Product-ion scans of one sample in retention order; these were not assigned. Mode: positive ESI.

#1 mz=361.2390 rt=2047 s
peakList = {142.067: 453, 146.961: 527, 149.008: 407, 174.147: 435, 184.072: 536, 193.137: 416, 199.148: 416, 223.132: 509, 238.169: 518, 274.891: 407, 312.879: 509, 321.144: 555, 322.236: 509, 329.159: 453, 329.228: 398, 338.202: 407, 343.222: 999, 351.793: 472}

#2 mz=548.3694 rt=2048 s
peakList = {104.105: 410, 125.010: 247, 158.998: 302, 184.072: 999, 186.080: 242, 264.062: 257, 286.962: 247, 353.186: 247, 356.193: 287, 390.746: 282, 410.720: 272, 411.765: 267, 420.773: 317, 427.791: 247, 457.153: 336, 489.242: 311, 502.195: 242, 548.367: 915}

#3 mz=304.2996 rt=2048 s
peakList = {109.102: 261, 113.097: 299, 114.026: 388, 128.062: 318, 183.910: 293, 187.109: 293, 201.146: 331, 203.996: 433, 212.248: 331, 226.050: 280, 230.189: 267, 245.895: 255, 265.882: 235, 268.876: 248, 274.315: 229, 281.166: 407, 293.103: 280, 304.298: 999}

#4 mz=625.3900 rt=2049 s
peakList = {104.110: 228, 147.113: 197, 184.104: 215, 186.081: 272, 197.127: 219, 207.127: 210, 274.193: 197, 292.096: 197, 383.285: 215, 401.135: 223, 444.203: 215, 463.271: 456, 551.261: 215, 552.869: 219, 578.248: 202, 607.502: 245, 609.572: 210, 625.391: 999}

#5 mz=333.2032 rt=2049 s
peakList = {163.115: 292, 169.051: 216, 173.143: 216, 206.130: 378, 247.130: 230, 251.138: 211, 272.890: 387, 274.147: 216, 288.895: 211, 290.127: 239, 290.226: 230, 293.160: 239, 314.284: 274, 315.191: 310, 327.203: 274, 331.154: 252, 331.184: 211, 333.202: 999}

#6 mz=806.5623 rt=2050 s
peakList = {184.072: 626, 247.201: 395, 303.875: 485, 393.265: 544, 435.210: 410, 451.256: 365, 465.234: 552, 481.316: 395, 493.223: 350, 539.325: 380, 647.479: 432, 655.291: 395, 656.916: 380, 786.848: 388, 792.437: 447, 792.902: 365, 804.980: 380, 806.570: 999}

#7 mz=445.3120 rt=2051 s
peakList = {149.027: 185, 156.035: 153, 157.103: 176, 224.888: 161, 322.171: 176, 337.204: 138, 358.208: 147, 394.009: 206, 397.209: 141, 401.179: 147, 409.240: 191, 417.386: 165, 424.699: 150, 427.310: 191, 427.343: 170, 431.316: 135, 443.269: 147, 445.311: 999}

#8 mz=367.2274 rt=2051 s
peakList = {114.024: 749, 145.105: 736, 155.090: 762, 167.017: 604, 181.025: 683, 196.948: 683, 205.119: 867, 270.157: 618, 278.146: 683, 279.228: 986, 300.890: 683, 305.135: 618, 319.258: 618, 326.124: 631, 338.890: 723, 346.734: 710, 365.206: 894, 365.264: 999}

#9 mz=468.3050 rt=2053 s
peakList = {131.064: 661, 165.094: 845, 177.017: 630, 258.043: 830, 285.095: 692, 296.302: 630, 308.137: 722, 324.285: 692, 335.020: 738, 335.159: 661, 340.837: 661, 369.223: 876, 416.151: 677, 418.825: 738, 421.202: 784, 443.168: 738, 449.256: 861, 468.299: 999}

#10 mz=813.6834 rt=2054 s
peakList = {184.075: 999, 186.077: 273, 239.014: 198, 337.274: 172, 341.205: 258, 354.742: 183, 424.281: 180, 438.945: 213, 482.849: 187, 488.789: 202, 493.700: 183, 559.464: 172, 611.917: 187, 662.807: 176, 713.640: 176, 731.572: 183, 810.432: 176, 813.676: 494}

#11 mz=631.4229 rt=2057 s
peakList = {307.896: 251, 317.176: 488, 325.216: 294, 332.661: 256, 335.189: 999, 336.197: 426, 337.683: 279, 353.201: 275, 354.202: 369, 355.234: 303, 357.196: 246, 470.309: 241, 493.329: 256, 498.306: 298, 519.895: 246, 595.405: 241, 614.413: 294, 629.349: 388}

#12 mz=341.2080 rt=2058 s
peakList = {63.023: 45, 112.994: 44, 119.086: 54, 122.880: 59, 161.862: 72, 182.102: 67, 184.185: 50, 187.014: 48, 191.102: 57, 213.080: 51, 228.126: 45, 240.104: 46, 289.142: 94, 290.897: 46, 321.140: 52, 323.193: 79, 324.191: 45, 341.206: 999}

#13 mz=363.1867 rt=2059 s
peakList = {105.070: 264, 113.042: 270, 166.094: 276, 184.153: 283, 193.120: 283, 198.010: 346, 250.083: 352, 263.203: 264, 279.158: 283, 289.145: 276, 307.142: 295, 321.165: 402, 326.192: 346, 344.228: 283, 347.261: 515, 348.269: 459, 361.253: 999, 361.354: 295}

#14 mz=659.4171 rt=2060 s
peakList = {272.125: 248, 289.150: 336, 307.156: 384, 317.172: 248, 332.205: 220, 333.157: 260, 335.189: 512, 336.184: 344, 341.208: 999, 342.220: 388, 343.217: 296, 353.199: 344, 392.214: 224, 396.230: 236, 641.007: 248, 649.256: 220, 657.513: 220, 659.415: 460}

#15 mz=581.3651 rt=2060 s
peakList = {111.118: 152, 152.051: 130, 166.087: 144, 185.074: 130, 279.227: 144, 293.164: 185, 309.105: 138, 341.201: 199, 343.198: 130, 348.261: 149, 380.161: 146, 418.337: 144, 432.746: 135, 437.267: 149, 522.375: 138, 578.355: 155, 578.803: 182, 581.364: 999}

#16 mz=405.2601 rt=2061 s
peakList = {147.079: 198, 172.116: 180, 177.028: 206, 229.044: 198, 248.080: 170, 253.085: 188, 289.150: 188, 307.159: 303, 308.179: 166, 309.703: 180, 315.103: 170, 327.214: 209, 381.329: 202, 386.180: 173, 387.253: 999, 387.288: 386, 388.254: 382, 402.293: 274}

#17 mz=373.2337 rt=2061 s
peakList = {123.116: 272, 131.057: 127, 131.086: 227, 159.118: 140, 160.083: 140, 209.159: 143, 254.157: 132, 269.262: 132, 299.102: 151, 335.185: 307, 342.197: 135, 342.830: 143, 351.181: 132, 353.194: 190, 353.224: 130, 353.268: 531, 355.267: 140, 373.234: 999}

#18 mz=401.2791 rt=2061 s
peakList = {140.071: 159, 145.005: 125, 152.112: 125, 162.113: 219, 172.140: 150, 175.106: 131, 209.127: 162, 237.188: 133, 267.162: 139, 291.202: 139, 317.175: 133, 319.194: 156, 338.213: 230, 340.213: 125, 362.255: 148, 383.336: 133, 387.250: 290, 401.284: 999}

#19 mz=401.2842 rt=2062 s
peakList = {107.086: 96, 145.115: 111, 159.118: 102, 170.108: 89, 176.000: 87, 187.164: 107, 218.165: 89, 227.181: 109, 264.274: 102, 330.876: 115, 337.206: 118, 352.278: 89, 359.222: 94, 387.247: 247, 399.195: 124, 399.250: 96, 399.400: 89, 401.284: 999}

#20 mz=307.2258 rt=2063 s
peakList = {107.046: 319, 115.039: 276, 164.117: 294, 178.120: 300, 199.980: 337, 218.171: 343, 233.195: 264, 241.110: 251, 247.104: 270, 273.173: 349, 276.043: 282, 287.093: 294, 289.816: 245, 304.298: 276, 305.146: 343, 305.237: 300, 305.280: 257, 305.304: 999}

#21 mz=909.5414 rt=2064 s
peakList = {104.073: 271, 184.073: 219, 283.020: 999, 284.016: 400, 327.304: 195, 339.297: 214, 393.247: 205, 453.033: 266, 594.973: 200, 623.290: 205, 627.379: 209, 657.957: 200, 759.885: 200, 788.685: 205, 860.127: 209, 889.504: 205, 907.526: 276, 909.547: 438}

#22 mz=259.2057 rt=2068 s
peakList = {107.084: 310, 117.069: 289, 129.841: 267, 133.057: 267, 146.104: 352, 147.113: 324, 161.094: 274, 171.116: 310, 173.129: 324, 187.167: 366, 194.913: 295, 216.926: 310, 220.126: 260, 242.136: 373, 244.174: 345, 248.130: 289, 253.944: 310, 259.205: 999}

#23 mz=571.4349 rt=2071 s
peakList = {121.102: 165, 147.123: 153, 187.213: 173, 195.137: 257, 199.117: 150, 231.144: 153, 241.201: 159, 243.202: 170, 255.255: 205, 277.217: 999, 281.248: 179, 382.744: 167, 423.200: 153, 423.266: 156, 423.794: 162, 553.423: 188, 569.842: 156, 571.442: 300}

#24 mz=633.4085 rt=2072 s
peakList = {191.138: 33, 273.117: 43, 311.189: 32, 317.210: 95, 318.214: 38, 339.150: 31, 339.192: 999, 340.193: 191, 341.208: 287, 341.667: 32, 342.214: 37, 351.186: 36, 359.199: 31, 363.187: 42, 365.131: 53, 630.355: 49, 631.410: 84, 633.414: 35}

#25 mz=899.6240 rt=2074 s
peakList = {294.180: 41, 311.182: 41, 317.211: 69, 330.380: 48, 333.173: 999, 334.179: 201, 337.170: 53, 339.198: 54, 351.186: 677, 352.186: 97, 353.181: 59, 357.176: 74, 369.193: 61, 582.297: 43, 605.414: 57, 627.393: 797, 628.393: 239, 629.396: 160}

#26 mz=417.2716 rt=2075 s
peakList = {65.036: 126, 155.045: 108, 166.067: 103, 189.079: 116, 197.138: 116, 219.210: 139, 237.145: 116, 259.272: 124, 317.210: 142, 318.215: 111, 339.264: 126, 352.745: 134, 360.255: 116, 372.203: 113, 387.862: 147, 405.285: 111, 415.279: 183, 417.273: 999}

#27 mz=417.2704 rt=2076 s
peakList = {98.055: 85, 117.074: 74, 155.043: 176, 165.125: 71, 167.089: 56, 202.058: 58, 263.242: 79, 266.157: 68, 268.121: 68, 317.210: 172, 318.210: 95, 333.169: 71, 334.162: 59, 381.065: 68, 395.787: 71, 401.250: 65, 415.239: 72, 417.273: 999}

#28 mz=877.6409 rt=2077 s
peakList = {187.142: 78, 204.090: 110, 275.129: 139, 312.200: 78, 317.208: 92, 333.172: 999, 334.175: 272, 351.183: 532, 352.186: 192, 525.184: 90, 583.418: 95, 603.420: 95, 605.409: 944, 606.414: 208, 607.414: 120, 609.435: 85, 719.946: 84, 875.560: 82}

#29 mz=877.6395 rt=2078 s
peakList = {148.060: 114, 184.074: 182, 203.151: 150, 278.987: 120, 283.023: 188, 298.171: 141, 317.208: 297, 333.176: 995, 334.178: 320, 339.187: 145, 351.184: 999, 352.188: 179, 369.193: 118, 422.268: 118, 427.499: 125, 605.411: 792, 606.414: 534, 607.410: 295}

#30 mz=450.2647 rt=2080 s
peakList = {109.106: 308, 127.042: 259, 141.052: 293, 181.049: 273, 219.009: 259, 220.280: 273, 229.077: 263, 232.133: 318, 285.142: 259, 311.199: 288, 333.177: 338, 334.166: 323, 351.180: 288, 361.301: 428, 425.831: 259, 440.355: 259, 443.206: 259, 450.265: 999}

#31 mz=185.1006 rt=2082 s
peakList = {100.934: 310, 109.097: 358, 112.915: 393, 115.039: 324, 127.062: 407, 138.135: 310, 143.007: 475, 143.048: 331, 155.073: 331, 157.095: 448, 159.153: 324, 161.094: 358, 164.084: 434, 165.977: 310, 167.088: 675, 167.117: 351, 171.110: 344, 176.095: 999}

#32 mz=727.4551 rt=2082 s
peakList = {133.093: 289, 166.054: 283, 184.070: 891, 187.112: 289, 283.180: 325, 339.192: 500, 351.180: 331, 385.152: 331, 387.212: 319, 389.248: 999, 409.206: 295, 435.074: 397, 439.395: 313, 445.167: 415, 464.299: 391, 520.975: 319, 581.850: 379, 685.432: 530}

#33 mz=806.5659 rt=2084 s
peakList = {146.125: 318, 146.988: 999, 163.059: 324, 184.072: 377, 197.048: 364, 198.139: 410, 222.149: 331, 315.187: 344, 373.193: 351, 390.247: 390, 426.328: 337, 450.272: 384, 507.248: 364, 513.250: 417, 604.886: 324, 623.486: 470, 649.357: 337, 806.561: 509}

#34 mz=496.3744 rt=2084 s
peakList = {104.106: 351, 119.084: 232, 158.990: 218, 218.147: 223, 307.115: 218, 317.210: 371, 317.274: 257, 326.214: 252, 342.679: 237, 361.313: 232, 390.345: 242, 428.157: 287, 434.220: 218, 436.856: 242, 493.317: 317, 493.775: 272, 494.314: 465, 496.374: 999}

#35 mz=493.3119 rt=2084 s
peakList = {138.058: 162, 149.064: 275, 153.055: 225, 157.015: 179, 171.063: 216, 184.075: 171, 187.177: 175, 189.799: 187, 240.113: 187, 258.174: 179, 335.169: 196, 361.237: 212, 400.721: 187, 424.285: 216, 474.234: 233, 490.449: 266, 491.165: 183, 493.312: 999}

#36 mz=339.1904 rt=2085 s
peakList = {115.058: 110, 133.102: 116, 136.932: 105, 137.941: 92, 170.115: 121, 185.128: 96, 210.975: 98, 240.202: 94, 244.173: 139, 257.267: 98, 269.144: 112, 271.122: 107, 295.241: 94, 305.684: 105, 314.763: 96, 324.098: 103, 337.202: 148, 339.190: 999}

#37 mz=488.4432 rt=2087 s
peakList = {95.086: 267, 98.057: 216, 103.108: 220, 137.062: 999, 183.110: 203, 251.242: 195, 291.239: 224, 292.146: 254, 334.267: 220, 418.862: 229, 419.167: 220, 442.208: 229, 452.279: 207, 471.371: 250, 485.295: 241, 485.327: 245, 485.783: 229, 488.448: 885}

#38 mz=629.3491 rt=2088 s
peakList = {66.908: 162, 107.094: 181, 153.100: 149, 185.047: 140, 202.123: 157, 231.089: 135, 260.153: 132, 317.207: 216, 319.193: 138, 339.190: 999, 351.185: 564, 353.219: 138, 369.197: 313, 466.234: 157, 468.293: 146, 504.350: 162, 627.386: 597, 629.350: 624}

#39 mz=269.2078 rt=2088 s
peakList = {91.072: 203, 97.949: 158, 121.920: 262, 142.131: 257, 147.067: 292, 156.891: 168, 173.130: 228, 203.134: 173, 206.081: 193, 210.111: 297, 212.145: 277, 226.139: 178, 229.963: 153, 235.205: 208, 246.079: 287, 247.088: 232, 253.913: 252, 269.209: 999}

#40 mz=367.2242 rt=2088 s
peakList = {86.092: 610, 128.140: 688, 206.158: 714, 221.003: 688, 265.107: 727, 266.183: 843, 311.140: 675, 331.201: 623, 341.237: 649, 349.212: 727, 349.271: 739, 351.194: 805, 355.225: 869, 361.275: 662, 365.136: 649, 365.212: 636, 365.293: 636, 367.225: 999}

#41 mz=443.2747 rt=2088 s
peakList = {159.033: 276, 163.878: 306, 190.023: 276, 201.005: 264, 221.231: 300, 224.101: 325, 291.158: 337, 331.223: 264, 343.272: 288, 345.357: 251, 403.257: 331, 418.341: 306, 423.266: 460, 433.238: 337, 440.355: 270, 440.459: 264, 441.259: 570, 443.275: 999}

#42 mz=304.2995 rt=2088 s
peakList = {91.063: 229, 121.070: 291, 121.103: 220, 132.092: 188, 136.939: 206, 149.139: 197, 187.098: 233, 212.234: 220, 223.087: 197, 232.870: 220, 233.104: 202, 237.038: 206, 258.078: 224, 261.132: 215, 283.020: 202, 285.138: 220, 289.200: 188, 304.299: 999}

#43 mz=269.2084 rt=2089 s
peakList = {97.967: 103, 105.066: 126, 151.140: 121, 154.029: 85, 165.015: 129, 170.110: 126, 175.114: 106, 183.085: 88, 185.822: 103, 203.142: 131, 217.194: 85, 221.858: 111, 233.842: 88, 248.136: 98, 253.219: 108, 257.136: 136, 267.167: 136, 269.208: 999}

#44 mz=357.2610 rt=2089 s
peakList = {99.066: 95, 111.065: 99, 128.066: 105, 131.070: 107, 155.053: 95, 171.110: 93, 177.125: 107, 223.003: 91, 240.927: 109, 279.135: 93, 289.264: 105, 292.214: 93, 312.892: 111, 317.204: 124, 335.204: 99, 342.278: 140, 355.413: 126, 357.261: 999}

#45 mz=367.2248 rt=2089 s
peakList = {132.067: 281, 172.119: 302, 213.040: 270, 216.081: 276, 269.199: 364, 300.886: 224, 305.242: 224, 316.116: 276, 337.277: 234, 347.256: 229, 349.217: 546, 352.191: 239, 354.172: 250, 365.143: 234, 365.200: 578, 365.231: 245, 365.269: 609, 367.222: 999}

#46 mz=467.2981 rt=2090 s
peakList = {231.104: 265, 265.703: 254, 277.221: 287, 293.139: 287, 294.148: 254, 326.117: 276, 334.667: 337, 338.176: 276, 358.238: 270, 379.451: 315, 402.169: 298, 402.231: 292, 441.528: 265, 446.267: 265, 465.230: 243, 465.282: 403, 465.338: 315, 467.299: 999}

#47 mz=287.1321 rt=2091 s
peakList = {45.067: 191, 71.069: 240, 124.992: 191, 131.006: 207, 135.007: 195, 137.008: 235, 163.918: 215, 165.015: 203, 197.101: 207, 209.193: 215, 211.033: 183, 224.157: 183, 231.113: 211, 249.077: 203, 254.077: 187, 271.007: 187, 285.131: 223, 287.130: 999}

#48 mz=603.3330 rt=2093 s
peakList = {147.118: 340, 159.005: 462, 195.046: 367, 200.917: 347, 202.112: 421, 203.056: 564, 299.160: 387, 317.215: 353, 326.203: 353, 338.279: 333, 348.250: 347, 411.171: 340, 423.269: 761, 546.443: 347, 572.209: 408, 601.298: 530, 601.353: 482, 603.330: 999}

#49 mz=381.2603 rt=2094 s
peakList = {149.100: 210, 149.134: 210, 153.070: 227, 161.096: 205, 208.070: 232, 211.065: 232, 223.111: 214, 247.082: 192, 275.158: 241, 292.847: 192, 316.884: 236, 333.171: 205, 337.224: 232, 339.191: 294, 359.678: 277, 362.137: 232, 379.251: 584, 381.263: 999}

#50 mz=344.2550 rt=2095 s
peakList = {106.090: 115, 159.036: 85, 163.077: 96, 164.073: 176, 174.087: 106, 184.177: 106, 221.154: 106, 240.261: 143, 242.777: 80, 287.137: 101, 296.196: 80, 301.235: 89, 305.149: 134, 326.218: 136, 326.243: 92, 333.264: 108, 342.249: 120, 344.255: 999}

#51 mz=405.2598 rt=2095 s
peakList = {185.072: 241, 187.142: 290, 228.151: 245, 241.941: 263, 264.278: 241, 285.130: 205, 317.210: 232, 317.327: 223, 335.206: 214, 339.015: 223, 339.188: 352, 383.262: 259, 387.064: 259, 387.249: 905, 387.288: 210, 388.253: 526, 403.353: 219, 405.260: 999}

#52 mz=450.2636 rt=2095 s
peakList = {47.920: 328, 114.049: 336, 123.834: 426, 125.057: 344, 149.091: 352, 310.347: 328, 314.147: 409, 324.181: 336, 333.162: 336, 351.185: 344, 386.262: 344, 388.281: 319, 402.247: 344, 411.204: 344, 428.174: 401, 429.364: 336, 432.269: 352, 450.269: 999}

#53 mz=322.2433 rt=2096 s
peakList = {107.086: 170, 118.025: 151, 155.080: 144, 169.054: 154, 188.104: 160, 203.948: 157, 208.131: 167, 233.132: 193, 237.109: 190, 242.217: 154, 243.208: 170, 261.222: 236, 262.230: 160, 292.943: 147, 319.205: 160, 320.236: 197, 320.300: 210, 322.243: 999}

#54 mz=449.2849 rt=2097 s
peakList = {122.068: 218, 134.107: 295, 195.867: 251, 231.186: 246, 248.137: 229, 272.923: 257, 277.212: 377, 283.137: 251, 285.133: 224, 301.201: 213, 362.179: 257, 389.223: 295, 434.988: 306, 436.320: 289, 446.230: 246, 447.299: 218, 447.336: 240, 449.289: 999}

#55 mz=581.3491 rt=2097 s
peakList = {105.054: 155, 123.118: 167, 137.109: 155, 173.020: 161, 227.092: 170, 277.222: 161, 317.210: 199, 333.170: 668, 334.177: 229, 337.204: 146, 338.212: 167, 351.182: 999, 355.216: 173, 369.193: 310, 427.207: 146, 489.370: 161, 578.414: 167, 581.355: 226}

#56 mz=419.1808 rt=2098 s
peakList = {83.090: 169, 93.067: 158, 155.040: 151, 236.114: 155, 240.175: 205, 241.116: 151, 245.253: 162, 249.150: 165, 285.108: 155, 287.132: 151, 317.209: 449, 318.211: 298, 321.236: 453, 337.201: 162, 351.188: 190, 384.201: 155, 417.298: 223, 419.181: 999}

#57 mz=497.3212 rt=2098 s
peakList = {82.903: 294, 123.041: 212, 149.134: 222, 166.067: 217, 166.106: 265, 170.991: 212, 181.126: 261, 184.075: 459, 200.115: 246, 241.066: 222, 247.085: 265, 338.660: 212, 358.009: 222, 386.235: 232, 420.378: 256, 450.496: 227, 495.257: 227, 497.324: 999}

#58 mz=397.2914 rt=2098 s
peakList = {129.049: 149, 133.064: 146, 135.083: 194, 151.113: 173, 263.132: 163, 299.158: 236, 319.197: 166, 327.181: 180, 337.211: 160, 339.843: 160, 355.178: 177, 358.186: 156, 367.193: 180, 373.355: 170, 388.732: 170, 394.326: 205, 395.332: 153, 397.293: 999}

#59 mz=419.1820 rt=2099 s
peakList = {135.060: 141, 204.921: 156, 211.059: 138, 239.192: 132, 289.135: 169, 315.145: 223, 317.207: 572, 318.212: 226, 321.240: 358, 336.168: 147, 341.179: 141, 351.195: 229, 372.890: 138, 411.656: 141, 416.276: 162, 416.383: 153, 417.269: 364, 419.183: 999}

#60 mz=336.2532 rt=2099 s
peakList = {109.100: 164, 133.068: 164, 163.150: 164, 176.095: 205, 183.094: 168, 192.146: 188, 222.122: 181, 259.214: 168, 277.214: 409, 279.108: 178, 288.145: 174, 294.244: 168, 311.231: 178, 321.220: 205, 325.841: 205, 333.173: 238, 334.168: 231, 336.253: 999}

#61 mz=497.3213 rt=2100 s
peakList = {139.117: 197, 183.013: 213, 184.076: 197, 221.154: 205, 236.146: 213, 243.149: 250, 245.175: 209, 269.209: 213, 272.890: 197, 293.140: 176, 301.087: 176, 331.176: 188, 337.197: 188, 339.703: 237, 351.151: 274, 450.825: 213, 494.345: 209, 497.324: 999}

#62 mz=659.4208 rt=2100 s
peakList = {185.034: 81, 259.146: 80, 317.207: 130, 339.193: 207, 343.222: 97, 358.172: 110, 363.192: 285, 364.198: 210, 365.136: 999, 366.141: 167, 367.227: 103, 367.279: 97, 368.272: 74, 509.895: 84, 650.838: 85, 656.394: 103, 657.419: 81, 659.418: 129}

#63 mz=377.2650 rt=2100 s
peakList = {107.102: 178, 145.998: 211, 149.156: 240, 192.198: 216, 210.083: 182, 241.119: 224, 265.252: 526, 271.125: 224, 309.157: 187, 321.169: 270, 335.173: 216, 337.204: 435, 351.185: 261, 352.210: 220, 355.217: 526, 355.259: 191, 375.249: 278, 377.266: 999}

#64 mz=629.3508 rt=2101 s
peakList = {235.106: 106, 253.116: 127, 287.118: 120, 317.206: 131, 331.089: 99, 333.171: 424, 335.664: 136, 337.202: 147, 339.190: 755, 351.186: 357, 355.211: 122, 467.298: 315, 468.292: 115, 468.344: 122, 625.628: 103, 627.396: 180, 627.550: 134, 629.349: 999}

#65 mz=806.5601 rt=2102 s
peakList = {146.118: 407, 146.980: 740, 151.091: 511, 184.075: 999, 217.126: 370, 219.106: 392, 245.225: 370, 329.264: 400, 355.173: 355, 370.274: 355, 418.072: 429, 418.259: 363, 440.292: 355, 484.417: 363, 569.357: 370, 643.920: 414, 788.829: 377, 806.555: 888}

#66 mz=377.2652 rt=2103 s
peakList = {188.797: 218, 227.094: 213, 253.111: 227, 265.246: 204, 266.264: 223, 287.147: 263, 289.213: 223, 303.899: 259, 305.148: 250, 319.191: 259, 321.183: 286, 333.176: 227, 335.231: 218, 337.203: 636, 338.224: 223, 351.176: 245, 375.209: 327, 377.269: 999}

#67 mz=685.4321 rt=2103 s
peakList = {92.093: 129, 188.076: 126, 217.112: 129, 217.179: 173, 227.811: 139, 286.685: 126, 300.890: 153, 302.697: 139, 317.198: 187, 321.243: 221, 365.141: 999, 366.142: 224, 389.457: 134, 392.237: 122, 394.328: 141, 561.379: 122, 683.440: 170, 685.433: 498}

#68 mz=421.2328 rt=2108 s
peakList = {95.082: 228, 135.127: 282, 254.166: 242, 262.906: 242, 263.241: 242, 267.190: 307, 293.259: 302, 321.242: 519, 333.172: 396, 338.161: 262, 351.189: 529, 365.255: 302, 369.201: 455, 404.279: 237, 419.187: 257, 419.230: 371, 419.242: 257, 421.230: 999}

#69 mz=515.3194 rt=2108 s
peakList = {136.066: 186, 137.063: 182, 166.051: 255, 193.126: 222, 196.094: 182, 219.100: 186, 288.121: 190, 290.150: 210, 327.069: 186, 334.757: 222, 439.299: 247, 448.657: 263, 491.831: 210, 492.255: 206, 493.283: 239, 513.223: 186, 513.315: 380, 515.319: 999}

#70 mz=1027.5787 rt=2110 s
peakList = {226.950: 69, 317.210: 65, 365.135: 999, 365.190: 56, 366.140: 211, 367.146: 94, 367.221: 67, 368.430: 60, 550.826: 63, 653.362: 65, 659.482: 58, 686.431: 74, 747.413: 58, 801.397: 60, 859.495: 78, 967.422: 58, 996.276: 63, 1027.569: 108}

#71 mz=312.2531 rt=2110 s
peakList = {114.130: 398, 119.084: 389, 124.117: 362, 143.107: 327, 163.979: 345, 171.114: 407, 187.085: 327, 190.992: 407, 203.068: 336, 251.169: 354, 272.929: 451, 277.212: 999, 278.221: 583, 279.893: 416, 294.249: 451, 295.248: 610, 304.176: 398, 312.255: 513}

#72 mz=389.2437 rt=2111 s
peakList = {125.098: 171, 144.096: 212, 149.013: 175, 177.091: 168, 211.096: 168, 242.138: 406, 269.108: 201, 269.138: 205, 277.212: 168, 283.124: 179, 328.762: 194, 336.171: 205, 337.206: 205, 352.222: 183, 361.211: 171, 368.284: 212, 387.251: 242, 389.243: 999}

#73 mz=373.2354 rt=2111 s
peakList = {108.088: 255, 141.082: 245, 167.158: 213, 202.120: 193, 231.165: 208, 261.235: 245, 264.916: 219, 270.814: 245, 287.137: 265, 331.183: 203, 333.172: 343, 341.245: 270, 341.748: 203, 351.180: 250, 356.163: 219, 369.196: 208, 371.212: 370, 373.234: 999}

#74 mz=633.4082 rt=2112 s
peakList = {97.101: 120, 175.085: 135, 187.117: 147, 244.121: 151, 316.860: 149, 317.207: 460, 339.192: 999, 340.193: 431, 348.168: 117, 365.133: 397, 366.139: 151, 463.279: 120, 485.295: 115, 521.298: 117, 629.412: 131, 630.364: 153, 631.432: 120, 633.416: 140}

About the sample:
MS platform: maXis
Dose: 10 mg per 100 uL
Run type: medium control
Material: plant feed
Study: Autism MIA mouse model 20140808
Repository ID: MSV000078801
